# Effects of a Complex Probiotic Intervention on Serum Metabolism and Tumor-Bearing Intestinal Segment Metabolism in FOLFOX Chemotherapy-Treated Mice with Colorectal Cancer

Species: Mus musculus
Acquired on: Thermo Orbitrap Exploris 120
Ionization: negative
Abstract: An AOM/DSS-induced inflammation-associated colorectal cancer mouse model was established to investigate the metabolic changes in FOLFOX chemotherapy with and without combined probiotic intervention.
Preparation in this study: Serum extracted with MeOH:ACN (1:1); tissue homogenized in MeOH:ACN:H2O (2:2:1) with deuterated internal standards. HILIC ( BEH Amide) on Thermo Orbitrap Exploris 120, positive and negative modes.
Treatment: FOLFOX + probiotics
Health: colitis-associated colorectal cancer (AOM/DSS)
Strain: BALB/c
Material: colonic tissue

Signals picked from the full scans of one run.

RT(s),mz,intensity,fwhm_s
12,183.926,1.4e6,2
12,220.886,9.5e5,2
12,214.983,7.2e5,3
13,547.305,1.8e6,2
13,321.209,1.8e6,2
13,217.052,1.6e6,3
13,188.986,1.3e6,3
13,337.037,9.6e5,4
13,541.318,4.9e5,3
13,213.975,4.3e5,3
14,479.318,1.8e6,3
14,479.282,1.4e6,2
14,307.157,1.1e6,4
14,397.225,9.7e5,4
14,183.004,7.7e5,4
15,397.204,1.3e6,3
15,323.167,1.1e6,3
15,397.167,1.1e6,3
15,250.144,6.3e5,3
15,509.329,3.7e5,3
15,225.061,1.5e6,3
15,309.152,7.7e5,3
15,409.166,7.0e5,4
15,218.945,6.4e5,3
15,248.005,6.2e5,4
16,218.996,1.1e6,3
16,79.958,8.6e5,3
16,132.046,6.1e5,3
17,499.308,1.9e6,3
17,425.162,1.5e6,3
17,527.266,1.2e6,3
17,279.028,5.9e5,4
17,227.996,1.9e6,3
18,155.071,1.9e6,3
18,531.297,1.7e6,4
18,144.045,1.4e6,5
18,135.045,1.1e6,2
19,247.583,1.5e6,3
19,297.278,8.9e5,6
19,171.138,1.5e6,3
